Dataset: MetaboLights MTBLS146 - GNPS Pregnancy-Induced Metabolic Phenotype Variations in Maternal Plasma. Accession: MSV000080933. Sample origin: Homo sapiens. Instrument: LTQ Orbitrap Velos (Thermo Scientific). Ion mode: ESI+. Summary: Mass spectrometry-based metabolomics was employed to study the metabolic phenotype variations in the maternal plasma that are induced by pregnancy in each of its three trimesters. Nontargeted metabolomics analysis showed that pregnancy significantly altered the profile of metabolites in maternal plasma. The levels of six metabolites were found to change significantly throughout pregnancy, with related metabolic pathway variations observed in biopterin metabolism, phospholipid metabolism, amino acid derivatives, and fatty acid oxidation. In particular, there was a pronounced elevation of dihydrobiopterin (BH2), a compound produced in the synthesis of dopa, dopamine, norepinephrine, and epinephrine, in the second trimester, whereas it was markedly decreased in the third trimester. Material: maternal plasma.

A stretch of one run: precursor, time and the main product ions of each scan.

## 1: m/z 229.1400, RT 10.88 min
83.081	60
111.096	51
129.017	344
147.056	455
173.171	58
186.120	49
187.107	146
193.092	101
197.049	112
201.063	84
211.106	999
212.218	45
213.882	63

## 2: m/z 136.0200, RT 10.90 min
79.105	177
81.087	110
90.075	42
91.075	578
93.099	673
95.047	138
104.138	48
105.021	118
106.029	204
108.146	999
117.158	71
118.118	181
119.047	246
125.090	57

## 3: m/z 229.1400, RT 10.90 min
129.093	373
147.063	422
173.222	48
183.186	47
185.122	44
187.131	168
193.095	117
197.095	116
201.106	82
211.123	999
212.141	51

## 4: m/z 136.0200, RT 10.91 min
79.070	120
91.102	351
93.080	366
94.115	119
104.044	51
107.114	999
109.149	148
118.131	120

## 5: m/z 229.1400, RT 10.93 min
111.060	82
129.053	306
147.085	432
169.134	49
183.051	63
185.086	42
187.144	97
193.126	114
197.112	109
201.128	91
211.110	999
212.179	66

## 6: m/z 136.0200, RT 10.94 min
91.033	250
92.030	63
93.105	272
95.115	49
103.058	57
107.085	999
118.120	133

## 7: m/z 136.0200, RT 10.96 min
65.036	78
90.117	63
91.039	707
92.112	71
93.054	617
94.105	87
105.137	67
107.047	999
109.091	145
118.094	287
119.088	265

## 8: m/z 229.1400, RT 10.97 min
111.065	69
129.039	338
147.039	415
173.105	44
187.100	149
193.175	108
197.120	110
201.123	136
211.150	999
212.159	67

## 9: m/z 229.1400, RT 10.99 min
88.008	41
129.047	407
141.162	47
147.042	406
183.226	77
187.154	139
193.084	106
194.168	47
197.064	91
201.119	100
211.104	999

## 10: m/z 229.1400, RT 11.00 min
83.105	45
129.067	345
147.087	534
173.198	46
185.166	45
187.231	160
193.190	122
197.204	117
201.200	84
211.143	999
212.174	77
214.218	41

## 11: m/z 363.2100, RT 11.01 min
121.119	96
223.211	48
225.174	42
241.216	81
249.238	84
251.235	91
263.278	51
267.246	284
269.281	164
279.251	87
281.261	150
285.294	51
291.273	166
297.295	208
299.274	58
309.282	619
315.298	65
327.277	999
345.294	598

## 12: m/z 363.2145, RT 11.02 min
121.120	110
209.146	43
223.191	59
225.144	45
239.214	41
241.211	76
249.286	77
251.229	87
263.212	41
267.234	260
269.255	155
279.225	86
281.266	168
285.268	47
291.267	168
297.320	205
299.264	55
309.291	580
315.298	64
327.293	999
335.263	41
345.326	606

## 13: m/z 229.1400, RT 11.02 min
111.059	58
129.089	304
147.075	491
183.105	51
187.123	121
193.188	179
197.148	83
201.178	64
211.183	999
212.111	53

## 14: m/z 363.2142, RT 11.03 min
121.117	102
147.155	41
223.171	60
225.286	48
239.244	41
241.224	79
249.227	83
251.215	76
263.197	48
267.254	287
269.244	142
279.254	77
281.258	153
285.255	52
291.241	172
297.294	211
299.319	47
309.273	597
315.310	76
327.279	999
335.259	48
345.263	646

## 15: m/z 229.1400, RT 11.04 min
129.078	352
147.062	412
183.089	44
187.105	123
193.150	129
197.170	70
201.098	97
211.136	999
212.202	64

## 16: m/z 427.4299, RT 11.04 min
395.465	999
409.380	78
413.440	68

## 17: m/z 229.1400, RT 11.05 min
111.135	64
129.056	278
147.065	441
183.132	46
187.073	103
193.128	99
194.125	49
197.152	82
201.083	92
211.126	999
212.204	41

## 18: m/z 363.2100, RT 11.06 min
121.163	95
223.214	49
225.228	50
239.208	43
241.298	74
249.264	76
251.285	84
263.315	44
265.322	47
267.303	259
269.332	142
279.286	68
281.302	160
285.316	54
291.315	190
299.343	67
309.342	624
315.371	65
327.336	999
335.301	50
344.734	76
345.374	615

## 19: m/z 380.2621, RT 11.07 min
139.000	69
152.968	44
167.031	227
181.015	105
209.111	199
210.061	999
279.189	189
280.170	276

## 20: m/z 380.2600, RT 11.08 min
138.992	74
153.013	46
167.044	185
181.025	96
209.089	223
210.066	999
279.243	155
280.217	207

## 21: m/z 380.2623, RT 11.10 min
139.007	68
153.022	44
167.021	166
181.044	93
209.112	192
210.062	999
279.234	149
280.197	198

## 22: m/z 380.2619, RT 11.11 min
138.990	72
153.004	50
167.007	182
181.034	109
209.042	213
210.049	999
279.217	160
280.192	206
362.266	40

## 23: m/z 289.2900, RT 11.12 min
88.141	265
106.120	999
107.104	116
270.369	217
271.365	143

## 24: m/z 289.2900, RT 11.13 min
88.102	263
102.116	44
106.115	999
107.105	86
271.294	127

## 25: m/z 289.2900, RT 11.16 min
226.284	999
228.182	48
229.118	58
243.296	95
257.132	73
274.078	73

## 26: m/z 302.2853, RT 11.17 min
104.130	135
131.143	56
132.135	401
141.150	41
155.179	48
173.163	125
183.210	214
201.196	999
202.168	345
219.155	41
220.205	40
228.285	76
246.298	170
285.284	337

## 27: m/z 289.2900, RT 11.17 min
107.131	999
189.177	67
201.210	64
202.197	103
215.185	44
243.266	85
257.216	67
261.266	42

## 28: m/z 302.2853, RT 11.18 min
104.084	129
131.121	53
132.087	375
155.125	42
173.127	116
183.156	219
201.151	999
202.122	399
219.126	41
220.259	44
228.177	89
246.260	176
285.241	250

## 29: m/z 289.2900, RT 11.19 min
89.122	49
106.123	999

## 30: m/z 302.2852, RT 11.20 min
104.134	177
131.120	111
132.121	541
141.173	44
150.144	43
158.175	73
173.181	129
176.182	47
183.178	215
201.190	999
202.162	419
220.208	52
228.275	89
246.283	177
285.251	133

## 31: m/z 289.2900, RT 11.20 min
106.145	999
107.133	57
271.334	489

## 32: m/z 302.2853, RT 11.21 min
103.098	83
104.094	246
131.104	166
132.115	744
150.095	69
155.127	50
158.140	98
159.144	44
176.162	67
183.153	210
201.189	999
202.165	423
220.253	50
228.258	92
246.271	163
285.268	93

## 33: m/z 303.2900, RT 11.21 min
132.158	999
133.144	82
150.170	75
155.175	47
158.202	161
159.200	56
173.179	122
176.178	117
183.207	194
184.196	52
201.211	863
202.166	497
203.147	53
220.225	47
228.280	75

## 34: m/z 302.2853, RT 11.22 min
103.106	112
104.104	342
131.126	255
132.091	920
150.155	77
155.168	42
158.163	139
173.152	132
176.156	110
183.156	229
201.197	999
202.172	454
220.236	50
246.289	195
285.272	74

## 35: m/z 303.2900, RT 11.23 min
133.142	165
150.152	124
155.192	56
159.200	74
173.201	124
176.212	179
183.187	218
184.218	76
201.189	999
202.190	669
203.200	96
220.260	56
246.279	164
247.312	50

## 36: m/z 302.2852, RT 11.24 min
103.092	131
104.085	326
131.101	222
132.132	999
150.152	86
155.125	70
158.140	150
159.132	43
173.124	123
183.157	186
201.155	991
202.146	419
220.216	64
246.241	170
285.313	74

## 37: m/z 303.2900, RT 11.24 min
104.137	357
105.116	46
132.150	999
133.122	169
150.135	75
158.177	171
159.164	57
173.164	85
176.182	131
183.189	145
184.186	72
201.181	626
202.166	557
203.144	99
228.262	67
246.302	123
247.268	53

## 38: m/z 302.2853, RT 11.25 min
90.101	43
103.142	140
104.124	328
131.134	256
132.126	940
150.115	101
158.195	153
173.225	137
176.194	127
183.186	235
201.205	999
202.225	481
219.214	47
228.288	108
285.304	95

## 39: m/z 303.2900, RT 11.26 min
104.130	347
105.123	45
131.151	232
132.103	999
133.127	148
150.131	84
158.170	153
159.147	56
173.165	92
176.142	106
183.162	138
184.196	62
201.165	644
202.160	491
203.152	87
228.267	63
246.277	113
247.286	44

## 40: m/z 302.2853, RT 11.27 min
90.090	45
103.106	123
104.120	297
131.134	231
132.117	939
150.117	83
155.127	50
158.173	133
173.139	132
176.217	126
183.130	197
201.142	999
202.179	445
220.257	48
228.221	91
246.299	166
285.295	93

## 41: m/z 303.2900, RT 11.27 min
90.119	42
104.144	347
131.158	253
132.119	999
133.120	117
150.113	90
158.165	166
159.169	62
173.152	98
176.184	112
183.174	162
184.185	57
201.160	718
202.162	507
203.171	90
228.225	70
247.280	42

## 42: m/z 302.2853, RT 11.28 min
103.102	104
104.092	328
131.101	212
132.112	948
150.084	70
155.112	61
158.134	132
173.112	128
176.129	108
183.137	197
201.153	999
202.146	451
220.259	56
228.246	105
246.284	173
284.305	57
285.267	78

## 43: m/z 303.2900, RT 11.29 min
103.135	130
104.130	359
105.129	41
131.150	259
132.123	999
133.090	147
150.132	80
158.166	164
159.130	56
173.161	88
176.147	116
183.166	146
184.152	62
201.162	678
202.143	496
203.140	79
228.226	67
246.264	116

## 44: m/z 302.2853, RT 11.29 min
103.104	121
104.060	295
131.093	237
132.085	919
150.137	82
155.162	57
158.164	144
173.115	138
176.140	123
183.165	207
201.107	999
202.148	433
219.266	49
220.190	42
228.242	109
246.267	179
284.238	42
285.260	68

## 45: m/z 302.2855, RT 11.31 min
103.113	122
104.098	334
131.115	246
132.111	988
141.071	44
150.109	82
155.186	42
158.152	162
173.161	126
176.160	118
183.137	229
201.160	999
202.125	422
219.189	41
220.232	51
228.222	102
246.288	167
285.275	49

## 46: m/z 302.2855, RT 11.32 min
103.134	153
104.081	330
131.119	279
132.094	999
150.109	89
158.136	183
159.152	43
173.132	115
176.159	133
183.189	199
201.154	966
202.174	477
228.240	98
246.279	154
285.350	40

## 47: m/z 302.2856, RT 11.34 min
103.092	135
104.088	331
131.112	277
132.077	999
150.102	102
155.151	41
158.154	172
173.171	109
176.187	146
183.137	157
201.159	846
202.128	401
228.276	78
284.344	61

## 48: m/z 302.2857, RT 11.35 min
103.095	116
104.088	330
131.141	265
132.117	999
150.110	92
158.155	151
170.193	41
173.128	92
176.131	129
183.184	178
201.190	727
202.154	354
220.218	40
228.275	87
258.295	50

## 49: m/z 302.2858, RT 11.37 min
103.088	143
104.084	350
131.090	271
132.080	999
141.076	41
150.082	95
158.136	164
159.115	41
173.128	112
176.176	171
183.139	182
201.133	846
202.136	382
220.214	46
228.203	101
246.232	175
258.224	51
284.313	148

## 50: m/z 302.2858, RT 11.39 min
103.122	130
104.108	319
131.139	245
132.117	999
150.143	77
158.156	175
173.138	109
176.175	129
183.189	186
201.191	995
202.161	431
214.228	71
220.247	61
228.237	104
246.290	164
258.247	68
270.299	42
284.353	249
285.287	60

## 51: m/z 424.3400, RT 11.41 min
133.135	170
144.143	113
147.160	216
149.164	167
157.052	142
161.163	302
163.179	153
165.174	223
167.215	120
175.164	316
179.159	234
189.162	286
193.247	162
241.169	121
245.270	999
255.222	212
263.295	624
269.237	199
281.265	128
283.250	205
295.340	141
365.363	241

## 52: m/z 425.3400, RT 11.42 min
133.177	197
144.162	154
147.165	278
149.186	193
157.097	145
161.191	327
163.151	163
165.190	246
175.192	364
179.194	265
189.161	318
193.166	158
241.224	152
245.282	999
246.266	172
255.214	180
263.310	620
269.254	223
281.257	160
283.265	192
295.232	149
365.374	232

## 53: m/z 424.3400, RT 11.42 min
133.102	202
135.118	141
147.155	208
149.192	166
157.073	164
161.164	348
163.193	157
165.191	175
167.155	153
175.170	349
179.162	283
189.202	282
193.158	149
207.188	144
245.284	999
255.261	238
263.316	619
269.250	240
281.221	155
283.311	206
295.262	155
365.399	188

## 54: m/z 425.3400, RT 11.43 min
144.113	160
147.124	257
149.161	170
157.066	207
161.138	280
163.152	162
165.135	256
175.160	326
179.149	247
189.145	307
193.124	171
241.213	168
245.289	999
246.260	315
255.229	213
263.315	612
264.280	180
269.234	220
281.212	171
283.234	238
295.253	167
365.360	233

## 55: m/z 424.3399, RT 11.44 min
144.138	117
147.133	265
149.189	169
151.121	124
157.065	155
161.156	292
163.178	191
165.195	286
175.159	302
179.127	261
189.173	317
193.166	189
203.189	105
207.180	132
241.266	98
245.300	999
253.251	105
255.266	202
269.244	218
281.265	191
295.306	160
365.427	194

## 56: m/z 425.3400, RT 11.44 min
133.154	179
147.147	234
149.197	179
157.081	205
161.142	247
163.157	183
165.191	254
175.168	316
179.189	276
189.190	277
193.146	186
207.153	134
241.195	154
245.276	999
246.277	286
255.225	168
264.329	164
269.241	248
281.233	175
283.263	227
295.257	184
365.345	231

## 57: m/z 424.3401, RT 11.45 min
133.147	173
144.101	122
149.159	176
157.038	198
161.152	307
163.199	193
165.166	248
167.209	119
175.178	372
179.154	250
189.172	369
193.214	167
241.160	118
245.306	999
255.252	209
263.328	699
269.233	232
281.254	127
283.275	220
295.289	150
309.316	193
365.386	242

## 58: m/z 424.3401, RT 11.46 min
133.130	204
147.129	248
149.141	195
157.071	259
161.165	279
163.158	210
165.139	290
175.162	357
179.159	322
189.139	316
193.168	203
245.264	999
246.273	309
255.217	250
263.272	647
264.325	217
269.225	260
281.245	205
283.250	286
295.231	207
309.255	207
365.340	282

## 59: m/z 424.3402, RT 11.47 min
133.112	168
144.106	132
147.135	230
149.155	179
157.049	186
161.153	375
163.159	188
165.174	251
175.156	313
179.195	266
189.169	252
193.159	155
207.248	167
245.298	999
255.242	158
263.321	693
269.234	241
281.278	142
283.262	181
295.255	150
309.335	144
365.428	275

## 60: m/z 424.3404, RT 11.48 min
133.112	161
147.140	280
149.136	176
157.017	135
161.149	325
163.135	147
165.133	232
175.170	322
179.118	269
189.165	251
193.133	175
241.166	132
245.273	999
255.228	171
263.300	688
267.233	114
269.242	245
281.195	113
283.238	207
295.264	172
309.263	126
365.355	286

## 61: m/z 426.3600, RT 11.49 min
135.150	70
149.182	99
153.149	71
157.097	123
163.169	96
167.184	77
177.173	84
181.156	86
191.189	68
195.204	87
209.195	66
213.181	59
227.181	100
241.200	179
255.234	259
265.334	524
269.261	310
283.258	371
297.287	339
311.318	285
325.348	85
367.362	999

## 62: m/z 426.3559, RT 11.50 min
144.150	55
149.163	96
153.191	55
157.095	123
163.154	91
167.202	66
181.217	66
191.232	75
195.190	82
209.210	68
213.172	50
227.196	119
241.221	165
255.226	251
269.252	327
283.278	389
297.287	364
311.332	282
325.358	91
367.394	999

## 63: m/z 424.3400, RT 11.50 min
133.117	142
144.132	120
147.159	197
149.113	152
157.044	176
161.124	263
163.178	162
165.141	170
175.139	384
179.145	241
189.133	292
193.072	184
207.228	118
245.293	999
255.195	163
263.302	651
269.220	227
281.241	191
283.253	202
295.348	167
309.301	127
365.360	221
